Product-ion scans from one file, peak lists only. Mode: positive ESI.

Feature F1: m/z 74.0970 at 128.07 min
44.050  25
45.058  5
46.066  100
74.097  23

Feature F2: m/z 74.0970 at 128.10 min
44.050  25
45.058  4
46.066  100
74.096  22

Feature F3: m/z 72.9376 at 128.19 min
41.040  6
43.019  8
43.054  2
44.014  2
44.050  10
44.997  3
45.034  7
45.053  2
46.065  3
55.935  96
58.065  3
72.937  100

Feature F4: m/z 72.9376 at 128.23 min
41.040  6
44.050  16
44.997  3
45.034  14
45.052  2
55.054  4
55.935  73
72.937  100

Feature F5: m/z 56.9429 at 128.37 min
41.038  2
56.942  100

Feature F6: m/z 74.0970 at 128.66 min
44.050  36
45.058  6
46.066  100
74.096  16

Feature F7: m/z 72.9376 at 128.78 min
41.013  3
41.039  11
43.018  3
43.043  4
44.050  6
45.034  23
55.055  3
55.934  72
72.937  100

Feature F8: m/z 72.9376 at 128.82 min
41.040  5
43.018  9
43.035  3
44.050  15
45.034  30
55.935  100
72.937  84

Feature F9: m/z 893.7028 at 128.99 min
46.065  1
161.129  1
197.079  2
209.120  1
321.235  1
553.778  1
619.739  1
663.985  1
844.279  1
849.583  1
854.204  1
873.703  1
891.485  1
893.702  100

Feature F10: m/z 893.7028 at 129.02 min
75.099  1
161.126  1
657.669  1
755.600  1
758.247  1
825.844  1
852.399  1
859.107  1
893.699  100

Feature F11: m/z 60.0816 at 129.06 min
43.019  19
44.050  100
44.808  3
45.058  19
60.081  24

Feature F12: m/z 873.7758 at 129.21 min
95.085  2
263.236  6
264.240  3
573.487  9
574.489  23
575.502  48
576.506  100
577.509  10
578.522  2
599.503  19
600.506  49
601.515  14
602.521  24
603.526  3
856.744  26
857.750  3
873.772  60

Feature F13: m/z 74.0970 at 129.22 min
44.050  29
45.058  4
46.066  100
74.097  15

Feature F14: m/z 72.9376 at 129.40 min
41.040  2
43.018  4
44.050  6
44.997  2
45.034  16
55.935  66
72.938  100

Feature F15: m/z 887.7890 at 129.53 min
46.067  4
279.224  3
337.268  1
575.502  3
577.515  2
593.619  3
597.491  2
599.502  1
603.525  3
615.487  2
627.516  2
631.522  2
706.720  1
841.908  2
842.606  2
856.728  1
869.848  1
887.787  100

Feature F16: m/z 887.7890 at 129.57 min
69.046  2
90.976  1
164.153  2
261.223  2
277.945  1
467.367  1
491.371  2
575.498  3
591.490  2
599.497  3
600.507  2
627.539  2
707.142  2
777.761  2
802.679  2
856.733  3
865.768  2
887.787  100

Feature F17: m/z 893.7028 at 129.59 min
893.699  100

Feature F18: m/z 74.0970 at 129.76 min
44.050  31
45.058  3
46.066  100
74.097  31

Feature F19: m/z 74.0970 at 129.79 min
44.050  36
45.058  4
46.066  100
74.097  26

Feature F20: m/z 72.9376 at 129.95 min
41.014  4
41.039  5
42.034  3
43.019  9
43.037  4
44.050  23
45.053  4
55.054  4
55.935  73
56.051  1
72.937  100

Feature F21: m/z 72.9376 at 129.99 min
43.018  5
44.050  9
45.034  12
45.053  2
55.935  77
72.937  100

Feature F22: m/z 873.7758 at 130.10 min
95.086  3
261.222  3
263.237  5
264.240  3
313.272  3
573.486  2
574.491  6
575.503  49
576.507  100
577.511  9
578.524  4
599.503  24
600.507  59
601.512  5
602.522  3
856.746  27
857.751  4
873.773  57

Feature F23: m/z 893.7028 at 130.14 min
204.004  2
370.352  1
478.321  1
765.631  1
893.699  100

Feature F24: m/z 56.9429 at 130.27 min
55.935  100
55.997  1
56.048  3
56.942  34
56.965  11

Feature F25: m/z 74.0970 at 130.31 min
44.050  35
45.058  7
46.066  100
74.097  28

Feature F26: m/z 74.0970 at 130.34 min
44.050  35
45.058  3
46.066  100
74.097  28

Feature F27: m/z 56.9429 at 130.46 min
42.011  7
56.942  100

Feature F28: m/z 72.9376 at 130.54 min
41.039  7
44.013  2
44.050  7
45.034  23
55.935  72
58.041  4
58.067  3
72.937  100

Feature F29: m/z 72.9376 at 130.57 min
41.039  7
43.020  3
44.050  10
45.034  14
55.935  61
72.937  100

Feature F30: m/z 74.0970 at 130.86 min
44.050  51
45.058  4
46.066  100
74.097  24

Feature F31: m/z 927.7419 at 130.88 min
74.097  17
96.922  1
124.083  1
129.067  1
535.763  1
647.498  1
721.759  1
927.740  100

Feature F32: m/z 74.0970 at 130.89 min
44.050  27
45.058  5
46.066  100
74.097  21

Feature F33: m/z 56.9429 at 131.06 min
42.033  5
54.938  3
56.943  100

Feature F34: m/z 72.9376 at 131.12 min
43.018  3
44.050  8
44.997  3
45.034  14
45.053  3
55.935  100
72.937  82

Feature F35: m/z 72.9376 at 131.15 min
41.040  6
42.034  3
44.050  10
45.034  16
55.053  3
55.935  94
72.937  100

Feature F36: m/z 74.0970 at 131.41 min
44.050  34
45.058  2
46.066  100
74.097  21

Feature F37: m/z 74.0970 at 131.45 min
44.050  35
45.058  6
46.066  100
74.096  24

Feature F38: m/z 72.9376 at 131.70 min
44.013  4
44.050  9
44.997  2
45.034  14
45.045  5
55.055  2
55.935  98
58.066  2
72.937  100

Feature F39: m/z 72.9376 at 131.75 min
41.039  4
44.051  5
45.034  20
45.053  6
55.935  88
72.937  100

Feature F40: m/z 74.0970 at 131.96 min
44.050  23
45.058  4
46.066  100
74.096  23

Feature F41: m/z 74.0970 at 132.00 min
44.050  33
45.057  6
46.066  100
74.097  23

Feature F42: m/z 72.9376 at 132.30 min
43.018  3
44.051  8
45.034  24
55.935  100
72.937  98

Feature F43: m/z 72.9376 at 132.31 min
43.018  8
43.053  2
44.013  3
44.049  5
45.034  10
55.935  77
58.042  3
72.937  100

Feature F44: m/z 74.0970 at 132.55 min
44.050  36
45.058  3
46.066  100
74.097  15

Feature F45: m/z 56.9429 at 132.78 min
54.938  6
56.942  100

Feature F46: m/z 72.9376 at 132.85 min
43.018  5
44.050  5
44.997  5
45.035  13
45.053  7
55.935  100
61.450  2
72.937  77

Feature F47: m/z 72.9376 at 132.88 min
41.039  4
43.018  2
44.013  3
44.049  3
45.034  17
45.053  4
53.939  2
55.935  88
72.937  100

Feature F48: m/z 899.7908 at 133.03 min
46.066  3
81.070  3
95.085  2
261.221  2
263.236  6
264.241  3
339.290  2
599.501  28
600.507  59
601.517  49
602.522  100
603.524  8
604.536  3
864.750  2
882.761  32
883.765  5
899.788  66

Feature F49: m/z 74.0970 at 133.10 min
44.050  27
45.058  3
46.066  100
74.096  23

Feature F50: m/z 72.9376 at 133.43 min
41.013  4
41.039  3
44.050  5
45.013  3
45.034  19
45.052  4
55.055  2
55.935  99
57.058  2
72.937  100

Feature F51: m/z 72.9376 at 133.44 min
41.039  5
43.018  12
43.035  2
44.050  12
44.997  2
45.034  12
45.054  4
55.935  100
72.937  92

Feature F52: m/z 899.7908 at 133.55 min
46.065  2
81.070  3
261.221  3
262.224  3
263.236  6
264.238  4
337.273  3
339.288  3
599.502  28
600.505  63
601.516  53
602.522  100
603.526  10
604.536  4
864.747  3
882.762  35
883.767  5
899.787  71

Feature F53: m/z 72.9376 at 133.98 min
43.473  1
44.050  8
45.034  12
55.935  68
58.041  2
72.937  100

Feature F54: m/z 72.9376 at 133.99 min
43.019  3
44.049  7
44.992  2
45.034  16
45.052  2
55.935  100
72.938  97

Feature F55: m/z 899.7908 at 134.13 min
81.070  5
121.100  3
135.116  4
245.226  4
261.222  7
263.235  3
339.285  5
340.292  4
599.503  48
600.504  100
601.517  51
602.521  86
603.532  19
604.536  34
864.747  7
882.760  39
883.763  5
899.786  92

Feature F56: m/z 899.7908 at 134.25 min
69.069  4
109.101  4
261.221  8
262.223  4
263.235  3
265.252  7
339.288  5
599.501  58
600.506  100
601.516  31
602.520  60
603.531  30
604.538  41
605.537  5
864.752  4
882.761  31
883.770  4
899.786  82

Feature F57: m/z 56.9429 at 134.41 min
55.934  100
55.963  1
56.050  11
56.943  32
56.965  7
57.139  1

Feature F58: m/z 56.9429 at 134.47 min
42.033  2
56.942  100

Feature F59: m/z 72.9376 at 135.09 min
41.038  6
43.018  3
43.043  4
44.050  13
45.034  21
55.935  82
58.066  2
72.937  100

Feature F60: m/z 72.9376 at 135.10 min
41.040  6
44.049  13
44.063  2
45.034  13
55.935  100
72.937  100

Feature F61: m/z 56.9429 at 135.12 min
41.040  12
42.035  15
56.942  100

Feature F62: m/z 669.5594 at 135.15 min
46.064  1
55.054  1
105.071  1
247.235  1
301.215  14
302.219  1
369.354  2
533.678  1
556.036  1
579.758  1
609.977  1
623.849  1
629.895  1
669.556  100

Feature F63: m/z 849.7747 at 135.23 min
71.086  2
83.086  3
95.086  3
237.222  3
266.255  3
549.487  46
550.489  100
551.493  7
575.501  24
576.505  52
577.514  19
578.520  37
579.515  3
603.533  13
604.536  26
605.541  3
832.747  3
849.770  37

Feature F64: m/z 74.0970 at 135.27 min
44.050  33
45.058  3
46.066  100
74.096  20

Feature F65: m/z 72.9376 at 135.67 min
41.039  3
43.018  2
44.050  8
45.034  13
45.053  3
55.935  68
72.937  100

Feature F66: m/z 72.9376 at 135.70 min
41.038  3
44.050  13
45.035  8
55.935  100
55.957  5
57.058  2
57.932  2
72.937  89

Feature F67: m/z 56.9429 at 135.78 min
55.935  100
56.050  3
56.942  27
56.965  13
57.045  2

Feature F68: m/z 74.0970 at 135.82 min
44.050  29
45.058  6
46.066  100
74.097  27

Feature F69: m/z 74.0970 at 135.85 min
44.050  34
45.058  5
46.066  100
74.096  25

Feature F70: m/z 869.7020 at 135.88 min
74.096  1
293.206  1
322.241  1
587.501  1
599.491  1
783.686  1
807.639  1
829.980  1
843.830  1
869.700  100

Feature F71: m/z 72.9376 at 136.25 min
41.014  4
41.038  2
43.019  10
44.050  15
45.034  27
55.935  93
72.937  100

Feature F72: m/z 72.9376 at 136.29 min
41.040  2
43.019  3
44.050  6
45.034  11
45.053  2
55.935  70
72.937  100

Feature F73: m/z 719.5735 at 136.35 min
74.097  1
121.104  1
135.117  1
161.131  1
351.229  15
352.235  2
369.356  2
378.183  1
719.571  100

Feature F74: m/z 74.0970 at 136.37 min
44.050  27
45.058  3
46.066  100
74.097  28

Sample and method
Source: Homo sapiens
Instrument: 6545 Q-TOF LC/MS
Dose: 30 uL injection
Project: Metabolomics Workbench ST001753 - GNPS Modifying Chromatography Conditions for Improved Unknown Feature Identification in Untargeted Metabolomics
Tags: GNPS
MassIVE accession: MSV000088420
